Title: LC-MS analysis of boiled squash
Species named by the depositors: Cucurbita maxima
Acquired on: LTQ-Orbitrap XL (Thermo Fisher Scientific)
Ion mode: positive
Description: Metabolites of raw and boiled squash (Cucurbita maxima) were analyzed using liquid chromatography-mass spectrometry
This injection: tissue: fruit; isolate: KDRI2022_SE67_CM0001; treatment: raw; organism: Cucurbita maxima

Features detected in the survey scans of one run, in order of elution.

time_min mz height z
54.66 1109.665 1.3e5 -
54.66 376.028 9.6e4 -
54.66 230.144 9.0e4 -
54.66 380.041 8.7e4 -
54.81 839.495 1.3e5 -
54.81 623.407 1.0e5 1
54.81 1110.625 8.2e4 2
54.84 832.397 1.5e5 -
54.84 1080.552 9.1e4 1
54.84 1115.054 7.6e4 1
54.89 376.048 1.0e5 -
54.96 822.409 1.9e5 -
54.96 376.050 9.3e4 -
55.02 226.951 1.2e5 -
55.04 158.964 8.6e4 -
55.14 832.898 9.9e4 2
55.17 946.200 8.1e4 1
55.19 945.200 7.7e4 -
55.22 235.175 3.1e5 -
55.22 929.226 3.0e5 1
55.25 235.185 3.1e5 1
55.25 376.027 8.6e4 -
55.27 501.376 8.0e4 -
55.32 235.169 1.0e5 -
55.38 613.483 6.7e5 1
55.38 1099.642 1.5e5 1
55.40 1189.611 1.8e5 1
55.40 775.536 7.4e4 1
55.45 1116.668 4.7e5 1
55.45 1124.636 1.8e5 -
55.45 1359.733 1.7e5 2
55.45 1272.731 1.1e5 -
55.45 924.270 8.8e4 1
55.45 569.298 8.4e4 -
55.45 663.454 8.2e4 -
55.48 898.631 2.0e5 1
55.48 457.350 1.2e5 -
55.48 708.512 1.0e5 -
55.48 1349.890 1.0e5 -
55.56 897.627 3.1e5 -
55.56 1347.883 2.5e5 1
55.56 413.324 1.5e5 1
55.61 380.041 1.0e5 -
55.71 615.258 6.3e5 1
55.71 687.442 1.7e5 1
55.71 1201.550 1.5e5 1
55.71 1185.545 8.0e4 1
55.73 1255.723 2.0e5 1
55.73 1271.728 1.7e5 -
55.73 369.297 1.2e5 1
55.73 1257.839 1.1e5 1
55.73 1124.642 9.2e4 -
55.73 701.410 7.5e4 -
55.78 235.175 2.6e5 -
55.78 1105.668 7.7e4 -
55.83 235.169 1.0e5 -
55.88 589.244 4.4e5 1
55.90 628.195 3.0e5 1
55.90 236.178 2.3e5 -
55.95 633.150 1.9e5 1
55.95 235.191 1.2e5 -
55.95 235.170 9.6e4 -
56.06 1109.681 1.3e5 -
56.08 610.184 3.2e5 1
56.08 215.125 1.0e5 -
56.08 1080.552 9.0e4 -
56.08 1110.665 7.5e4 -
56.13 639.402 1.5e5 -
56.23 599.409 9.3e4 1
56.25 235.176 4.6e5 -
56.25 1223.826 3.4e5 1
56.25 235.175 2.9e5 -
56.25 376.048 1.1e5 -
56.25 1124.644 9.3e4 -
56.28 376.027 8.7e4 -
56.30 613.242 1.1e5 1
56.33 601.425 1.8e5 1
56.33 639.381 1.3e5 -
56.33 1225.832 1.2e5 1
56.33 822.910 7.0e4 -
56.38 282.279 2.3e5 1
56.61 107.967 7.1e4 -
56.63 1109.682 1.2e5 -
56.63 908.538 1.2e5 1
56.63 962.647 8.3e4 -
56.63 1004.245 8.1e4 -
56.66 885.553 2.0e5 -
56.68 821.406 5.3e5 2
56.68 832.397 1.3e5 2
56.71 235.175 3.2e5 -
56.71 907.535 1.8e5 -
56.73 886.556 1.2e5 1
56.76 781.188 7.9e4 1
56.79 471.105 3.8e5 1
56.81 158.964 5.4e5 -
56.81 131.962 4.2e5 -
56.81 130.159 4.1e5 -
56.81 482.981 4.0e5 -
56.81 1139.652 3.7e5 1
56.81 144.985 2.2e5 -
56.81 133.960 1.4e5 -
56.81 121.966 1.2e5 -
56.81 101.071 1.0e5 -
56.84 140.962 5.8e5 -
56.84 812.991 5.6e5 1
56.84 478.986 5.3e5 -
56.84 143.959 4.0e5 -
56.84 102.034 3.7e5 -
56.84 293.233 2.3e5 -
56.84 1278.721 2.1e5 1
56.84 111.522 1.9e5 -
56.84 257.162 1.9e5 -
56.84 151.035 1.7e5 -
56.84 140.996 1.5e5 -
56.84 553.261 1.3e5 3
56.84 145.954 1.3e5 -
56.84 855.499 1.2e5 1
56.84 839.495 1.2e5 1
56.84 570.325 8.5e4 -
56.84 645.272 8.1e4 -
56.84 148.060 7.0e4 -
56.87 653.333 3.5e5 2
56.87 1121.623 3.4e5 1
56.87 1261.695 2.5e5 1
56.87 643.329 2.1e5 -
56.87 415.448 1.1e5 -
56.87 843.454 1.1e5 1
56.87 173.078 9.6e4 -
56.87 1305.659 8.2e4 -
